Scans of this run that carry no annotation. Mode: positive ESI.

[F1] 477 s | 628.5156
(89.062,100)
(121.102,19)
(133.088,91)
(177.115,61)
(415.263,33)
(419.337,20)
(445.374,20)
(625.044,33)

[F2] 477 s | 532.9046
(319.224,7)
(337.113,7)
(531.397,100)

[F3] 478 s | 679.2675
(337.112,47)
(338.114,9)
(365.144,100)
(366.149,24)
(367.151,2)
(677.494,16)

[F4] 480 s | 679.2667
(337.113,45)
(338.114,8)
(365.144,100)
(366.147,24)
(367.152,4)
(677.496,49)

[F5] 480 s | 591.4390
(393.365,3)
(411.371,100)
(412.374,35)
(413.376,6)
(429.377,5)
(589.441,36)
(591.445,3)

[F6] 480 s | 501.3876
(499.341,1)
(499.379,2)
(501.387,100)

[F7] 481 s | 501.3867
(121.067,2)
(499.387,3)
(501.387,100)

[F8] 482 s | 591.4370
(133.090,3)
(337.108,3)
(411.371,73)
(412.374,27)
(429.386,2)
(589.441,100)
(591.444,10)

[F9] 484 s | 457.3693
(133.105,9)
(149.061,8)
(161.135,10)
(175.150,8)
(421.354,69)
(422.357,17)
(437.351,22)
(439.368,19)
(440.376,8)
(455.361,100)

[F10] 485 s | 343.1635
(95.050,3)
(105.036,100)
(106.040,11)
(163.078,93)
(164.082,8)

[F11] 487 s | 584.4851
(89.064,99)
(133.089,100)
(177.117,94)
(337.107,47)
(483.379,66)

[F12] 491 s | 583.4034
(133.088,4)
(149.060,3)
(175.134,3)
(267.162,3)
(337.109,6)
(483.376,3)
(580.402,3)
(580.446,3)
(580.907,5)
(583.406,100)

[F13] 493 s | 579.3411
(180.993,46)
(199.004,7)
(216.993,7)
(219.009,11)
(235.004,34)
(237.056,8)
(244.989,20)
(263.000,100)
(264.003,9)
(319.064,14)

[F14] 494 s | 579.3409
(162.982,8)
(180.993,45)
(199.003,9)
(216.993,7)
(235.004,32)
(237.056,9)
(244.989,20)
(263.000,100)
(264.004,9)
(319.063,15)

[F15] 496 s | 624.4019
(262.999,2)
(476.002,2)
(477.998,4)
(540.018,11)
(558.026,4)
(622.041,100)

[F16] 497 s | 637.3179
(147.119,7)
(337.030,24)
(393.093,33)
(469.127,5)
(525.190,29)
(526.192,8)
(581.254,100)
(582.257,32)
(583.259,6)
(637.318,37)

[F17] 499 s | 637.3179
(147.120,8)
(337.030,30)
(393.093,39)
(394.097,7)
(525.190,37)
(526.193,10)
(581.254,100)
(582.257,33)
(583.261,6)
(637.318,38)

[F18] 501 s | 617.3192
(269.140,15)
(315.101,17)
(393.978,20)
(455.996,17)
(476.003,22)
(477.998,42)
(540.016,93)
(558.026,29)
(561.255,14)
(617.317,100)

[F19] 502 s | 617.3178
(269.142,17)
(315.102,25)
(393.978,20)
(415.979,15)
(455.997,15)
(476.002,24)
(477.995,34)
(540.016,91)
(558.024,38)
(617.318,100)

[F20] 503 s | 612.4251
(259.042,3)
(269.143,4)
(315.101,4)
(317.172,4)
(337.106,4)
(609.348,5)
(609.400,4)
(609.922,3)
(610.344,4)
(612.427,100)

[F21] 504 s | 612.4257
(117.094,4)
(163.078,4)
(317.184,3)
(337.107,4)
(505.344,3)
(609.342,11)
(609.417,8)
(609.913,3)
(610.342,4)
(612.426,100)

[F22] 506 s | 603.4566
(259.037,4)
(261.117,4)
(315.101,7)
(337.109,5)
(365.142,13)
(447.301,7)
(505.351,4)
(545.256,6)
(601.324,20)
(603.455,100)

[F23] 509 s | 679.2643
(309.285,6)
(337.109,44)
(338.114,10)
(365.142,100)
(366.145,23)
(367.147,4)

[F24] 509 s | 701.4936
(310.285,2)
(365.144,3)
(699.492,3)
(701.498,100)

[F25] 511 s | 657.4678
(310.287,2)
(337.108,4)
(338.117,4)
(339.115,3)
(340.116,2)
(655.463,3)
(657.468,100)

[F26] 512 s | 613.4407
(317.177,5)
(337.112,3)
(338.114,2)
(561.847,1)
(611.418,20)
(611.918,18)
(613.438,100)

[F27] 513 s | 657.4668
(310.279,5)
(337.112,11)
(339.116,12)
(340.112,5)
(654.438,4)
(657.467,100)

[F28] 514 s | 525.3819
(161.098,3)
(313.284,3)
(337.108,3)
(522.605,4)
(523.368,10)
(523.615,3)
(525.386,100)

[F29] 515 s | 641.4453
(117.092,3)
(175.136,2)
(297.281,2)
(325.203,4)
(337.114,4)
(447.294,1)
(563.388,1)
(639.447,2)
(641.447,100)

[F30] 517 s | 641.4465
(117.093,1)
(186.126,1)
(303.147,2)
(325.198,2)
(331.213,2)
(337.107,4)
(389.256,3)
(447.291,2)
(621.420,1)
(641.447,100)

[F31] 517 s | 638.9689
(117.093,89)
(157.126,66)
(175.132,49)
(186.125,70)
(325.203,81)
(337.110,100)
(447.293,45)
(635.452,55)
(636.435,58)
(637.436,60)

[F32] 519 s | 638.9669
(117.093,60)
(175.137,59)
(325.206,100)
(337.111,91)
(389.257,36)
(505.346,39)
(635.415,56)
(636.415,38)
(636.466,37)
(637.452,50)

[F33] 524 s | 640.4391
(115.076,9)
(325.202,10)
(337.109,17)
(637.447,7)
(638.517,5)
(640.439,100)

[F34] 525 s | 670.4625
(117.094,4)
(337.110,6)
(365.143,4)
(667.457,3)
(667.526,5)
(670.466,100)

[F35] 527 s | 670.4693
(117.092,4)
(149.061,4)
(175.136,3)
(233.179,3)
(337.112,4)
(365.137,2)
(389.249,2)
(505.341,2)
(667.527,3)
(670.467,100)

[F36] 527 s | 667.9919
(115.074,33)
(117.093,100)
(175.138,82)
(186.127,44)
(233.177,77)
(255.164,29)
(337.115,89)
(389.254,67)
(563.388,46)
(665.426,46)

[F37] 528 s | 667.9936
(117.092,100)
(175.133,100)
(233.178,34)
(337.109,73)
(447.296,77)
(505.345,49)
(563.380,59)
(621.424,44)
(665.439,55)
(666.437,38)

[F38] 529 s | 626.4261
(456.995,2)
(477.996,3)
(478.997,3)
(541.018,10)
(559.028,4)
(622.039,4)
(622.958,3)
(623.042,100)
(624.045,24)
(626.422,23)

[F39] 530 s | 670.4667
(117.091,2)
(157.104,2)
(175.135,2)
(233.178,2)
(337.113,2)
(389.253,3)
(407.213,3)
(505.344,2)
(563.387,2)
(670.468,100)

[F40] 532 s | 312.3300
(88.077,12)
(105.035,17)
(149.062,58)
(150.065,2)
(310.316,2)
(312.331,100)

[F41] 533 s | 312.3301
(88.078,14)
(105.035,27)
(106.039,2)
(149.062,65)
(150.066,2)
(310.315,3)
(312.331,100)

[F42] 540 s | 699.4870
(117.093,3)
(175.137,3)
(311.300,2)
(337.109,3)
(389.254,3)
(447.298,3)
(505.336,2)
(563.386,2)
(621.425,2)
(699.489,100)

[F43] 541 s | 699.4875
(117.091,3)
(175.134,2)
(233.177,2)
(331.214,2)
(337.111,2)
(389.256,3)
(447.296,2)
(505.343,3)
(621.433,3)
(699.488,100)

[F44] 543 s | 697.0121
(115.077,49)
(117.093,100)
(157.125,39)
(175.136,54)
(233.177,44)
(337.110,59)
(389.250,54)
(447.306,46)
(505.344,40)
(695.479,46)

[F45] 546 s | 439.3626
(133.102,5)
(135.119,8)
(137.133,5)
(149.097,11)
(149.137,5)
(177.129,5)
(255.213,5)
(287.239,8)
(301.217,6)
(439.364,100)

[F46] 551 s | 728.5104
(117.091,3)
(186.126,3)
(389.258,3)
(505.335,3)
(563.384,4)
(725.510,8)
(725.842,12)
(726.177,13)
(726.510,6)
(728.509,100)

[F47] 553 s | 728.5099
(117.092,4)
(186.126,2)
(447.299,4)
(505.338,4)
(563.383,3)
(725.507,7)
(725.846,10)
(726.176,7)
(726.513,3)
(728.510,100)

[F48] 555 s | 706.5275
(87.046,8)
(99.081,7)
(108.087,17)
(115.077,11)
(117.092,18)
(157.125,8)
(175.136,21)
(337.112,14)
(365.140,100)
(366.142,29)

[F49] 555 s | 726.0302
(117.093,48)
(175.134,34)
(233.176,30)
(337.107,100)
(447.298,67)
(505.340,40)
(563.382,37)
(621.425,41)
(679.469,29)
(724.479,25)

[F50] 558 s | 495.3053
(336.802,3)
(495.307,100)

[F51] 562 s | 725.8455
(337.108,10)
(438.298,9)
(447.296,10)
(495.324,6)
(496.838,5)
(505.342,5)
(621.421,6)
(679.469,7)
(723.402,19)
(725.842,100)

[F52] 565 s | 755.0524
(117.091,100)
(175.134,93)
(186.127,48)
(331.211,46)
(389.253,97)
(447.299,90)
(505.340,99)
(563.386,94)
(621.427,72)
(737.513,44)

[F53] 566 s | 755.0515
(117.092,92)
(157.105,56)
(175.134,67)
(186.127,84)
(389.256,100)
(447.299,96)
(505.337,74)
(563.382,68)
(621.429,74)
(679.474,55)

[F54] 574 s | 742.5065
(200.123,3)
(337.106,8)
(338.112,3)
(365.133,5)
(447.292,3)
(505.335,4)
(621.436,3)
(680.461,3)
(719.489,4)
(742.505,100)

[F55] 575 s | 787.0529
(117.092,7)
(157.106,3)
(175.132,3)
(337.108,5)
(389.256,8)
(447.292,5)
(505.338,5)
(563.379,6)
(621.427,4)
(787.054,100)

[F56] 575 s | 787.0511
(117.092,4)
(175.135,5)
(337.108,4)
(389.252,3)
(447.296,5)
(505.340,3)
(563.382,7)
(679.470,4)
(785.540,5)
(787.051,100)

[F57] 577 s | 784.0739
(117.092,84)
(157.124,62)
(175.134,91)
(233.176,68)
(389.254,88)
(447.298,76)
(505.339,100)
(563.384,77)
(621.422,62)
(679.467,76)

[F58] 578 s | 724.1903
(117.094,59)
(313.202,55)
(337.107,100)
(365.141,73)
(409.276,71)
(438.293,59)
(496.331,70)
(505.341,54)
(554.377,60)
(563.382,63)

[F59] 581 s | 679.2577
(243.098,2)
(337.108,55)
(338.112,11)
(365.139,100)
(366.142,23)
(367.145,3)

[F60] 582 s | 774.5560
(115.075,23)
(117.091,21)
(175.135,23)
(389.253,22)
(447.300,19)
(505.339,22)
(771.527,100)
(772.028,84)
(772.525,44)
(773.026,15)

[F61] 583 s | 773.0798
(99.083,8)
(115.077,12)
(117.094,10)
(175.134,11)
(503.328,11)
(505.342,12)
(621.425,7)
(679.463,8)
(737.513,8)
(771.524,100)

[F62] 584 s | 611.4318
(173.155,5)
(337.105,7)
(371.245,4)
(609.354,8)
(611.432,100)

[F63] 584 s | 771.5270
(81.031,4)
(87.046,10)
(115.076,6)
(117.091,7)
(337.109,7)
(447.296,6)
(505.341,4)
(621.411,5)
(679.467,4)
(771.525,100)

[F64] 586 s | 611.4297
(337.114,9)
(609.351,11)
(611.431,100)

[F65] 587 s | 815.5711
(117.092,7)
(175.132,4)
(337.106,7)
(389.256,4)
(447.297,5)
(505.341,5)
(563.379,4)
(679.472,6)
(795.552,4)
(815.573,100)

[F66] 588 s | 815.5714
(117.092,4)
(175.136,3)
(186.126,3)
(337.110,4)
(389.254,4)
(447.298,5)
(505.339,4)
(563.380,4)
(621.424,4)
(815.571,100)

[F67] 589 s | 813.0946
(117.092,62)
(157.124,48)
(175.134,58)
(186.125,69)
(233.174,67)
(389.254,55)
(447.298,100)
(505.341,92)
(621.423,96)
(679.464,66)

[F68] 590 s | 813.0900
(117.092,98)
(175.135,77)
(337.106,63)
(389.254,88)
(447.297,72)
(505.335,88)
(563.380,100)
(621.422,62)
(679.467,83)
(737.512,57)

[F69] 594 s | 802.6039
(115.076,31)
(117.091,49)
(175.134,33)
(389.256,21)
(447.296,29)
(505.339,39)
(563.382,34)
(679.471,23)
(800.544,100)
(801.048,84)

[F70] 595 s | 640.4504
(337.109,11)
(640.455,100)

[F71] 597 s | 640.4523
(337.107,14)
(640.452,100)

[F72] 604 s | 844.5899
(117.091,4)
(186.125,3)
(337.109,3)
(447.296,6)
(505.341,3)
(563.381,6)
(621.425,4)
(679.471,3)
(795.548,3)
(844.589,100)

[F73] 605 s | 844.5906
(117.092,6)
(337.111,4)
(389.256,4)
(447.296,4)
(505.336,3)
(563.381,7)
(621.426,4)
(679.466,3)
(737.509,3)
(844.591,100)

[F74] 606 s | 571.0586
(174.075,7)
(203.098,7)
(247.050,5)
(249.064,10)
(307.106,6)
(337.109,14)
(380.251,4)
(447.295,7)
(563.383,7)
(571.058,100)

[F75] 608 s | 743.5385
(117.092,72)
(175.134,56)
(331.212,63)
(337.106,59)
(409.275,100)
(438.293,88)
(438.802,67)
(496.335,74)
(679.460,60)
(737.507,61)

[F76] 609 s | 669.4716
(338.115,5)
(666.468,5)
(669.474,100)

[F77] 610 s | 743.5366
(117.091,46)
(175.132,48)
(337.107,52)
(409.270,100)
(438.798,58)
(447.294,63)
(496.330,58)
(554.372,54)
(679.464,55)
(737.502,60)

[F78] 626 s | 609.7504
(175.135,3)
(203.095,4)
(232.116,3)
(389.252,5)
(409.268,4)
(447.293,7)
(448.298,3)
(505.338,5)
(563.378,5)
(609.752,100)

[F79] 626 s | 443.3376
(179.070,9)
(259.029,6)
(389.172,9)
(441.314,5)
(443.339,100)

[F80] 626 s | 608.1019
(117.092,56)
(203.095,49)
(232.115,67)
(249.061,46)
(261.135,51)
(389.251,78)
(409.774,50)
(447.293,100)
(505.339,73)
(563.380,91)

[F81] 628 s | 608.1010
(175.135,33)
(261.137,37)
(331.213,45)
(389.251,65)
(409.274,38)
(438.292,38)
(447.294,100)
(467.313,34)
(505.337,52)
(563.378,48)

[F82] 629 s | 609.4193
(174.073,4)
(175.132,3)
(203.095,3)
(232.115,3)
(380.251,3)
(389.250,4)
(447.297,6)
(505.338,3)
(563.381,3)
(609.418,100)

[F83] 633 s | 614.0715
(174.072,99)
(203.093,70)
(204.093,53)
(249.064,62)
(423.190,69)
(447.293,78)
(505.340,47)
(563.382,65)
(610.422,89)
(610.756,100)

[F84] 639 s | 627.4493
(117.092,27)
(389.255,34)
(409.270,28)
(438.290,23)
(447.294,56)
(505.338,28)
(563.378,31)
(621.424,33)
(624.040,100)
(625.035,23)

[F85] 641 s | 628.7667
(117.090,4)
(389.254,9)
(409.266,4)
(438.291,5)
(447.295,7)
(467.311,7)
(505.337,5)
(563.379,5)
(621.423,6)
(628.766,100)

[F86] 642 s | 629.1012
(117.091,4)
(380.248,4)
(389.253,5)
(438.294,4)
(447.294,8)
(467.309,6)
(505.338,5)
(563.381,7)
(621.427,5)
(629.101,100)

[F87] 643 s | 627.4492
(117.092,48)
(380.250,48)
(389.257,76)
(409.267,53)
(438.290,60)
(447.299,83)
(505.338,77)
(563.381,72)
(621.422,74)
(624.040,100)

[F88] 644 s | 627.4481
(117.092,44)
(389.254,56)
(409.268,50)
(438.291,47)
(447.296,78)
(467.313,37)
(505.337,71)
(563.378,43)
(621.424,53)
(624.037,100)

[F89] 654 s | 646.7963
(117.091,33)
(337.107,100)
(389.255,23)
(409.269,19)
(438.288,24)
(447.296,33)
(467.311,18)
(505.335,27)
(563.372,28)
(621.417,29)

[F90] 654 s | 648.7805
(337.106,94)
(338.112,13)
(380.250,11)
(389.254,13)
(409.272,17)
(447.296,16)
(505.341,14)
(563.378,13)
(621.420,17)
(648.782,100)

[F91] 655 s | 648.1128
(117.092,8)
(337.106,29)
(338.111,7)
(389.251,10)
(438.292,7)
(447.296,12)
(505.341,8)
(563.379,9)
(621.422,6)
(648.113,100)

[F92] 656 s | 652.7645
(174.074,6)
(337.106,100)
(338.110,17)
(365.148,5)
(447.293,5)
(621.421,5)
(648.780,5)
(649.116,15)
(649.451,20)
(649.784,5)

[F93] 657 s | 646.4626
(337.106,79)
(389.253,63)
(409.269,48)
(438.292,64)
(447.295,91)
(467.310,69)
(496.334,53)
(505.336,100)
(563.380,74)
(621.423,65)

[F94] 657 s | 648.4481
(117.092,5)
(337.106,29)
(389.251,9)
(409.269,7)
(438.287,7)
(447.295,11)
(505.334,9)
(563.378,8)
(621.418,7)
(648.448,100)

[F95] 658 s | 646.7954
(117.092,60)
(175.134,43)
(337.104,100)
(389.252,75)
(438.293,63)
(447.295,84)
(496.332,43)
(505.337,84)
(563.377,72)
(621.424,70)

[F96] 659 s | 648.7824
(337.106,45)
(389.254,10)
(409.270,10)
(438.291,10)
(447.294,15)
(467.313,11)
(505.339,12)
(563.380,11)
(621.423,13)
(648.782,100)

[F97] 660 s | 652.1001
(203.093,6)
(249.064,6)
(337.107,61)
(338.107,13)
(648.121,7)
(648.449,79)
(648.782,100)
(649.116,57)
(649.450,22)
(649.782,8)

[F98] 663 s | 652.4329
(174.071,6)
(305.095,6)
(337.106,100)
(338.109,25)
(621.421,9)
(648.445,6)
(648.780,37)
(649.115,34)
(649.449,21)
(649.780,6)

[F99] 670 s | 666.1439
(117.091,100)
(380.247,54)
(389.250,76)
(409.274,62)
(438.291,55)
(438.790,49)
(447.295,86)
(505.337,72)
(563.380,68)
(621.422,87)

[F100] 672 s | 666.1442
(117.091,76)
(175.133,60)
(380.247,65)
(389.251,79)
(409.270,76)
(438.293,92)
(447.293,100)
(505.337,92)
(563.376,62)
(621.423,97)

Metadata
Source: Homo sapiens
Instrument: maXis
Preparation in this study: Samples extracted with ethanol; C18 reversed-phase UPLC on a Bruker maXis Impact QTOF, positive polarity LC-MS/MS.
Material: oral cavity swab
Method: C18 RP-UPLC maXis Impact positive mode
Clinical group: healthy late preterm infant
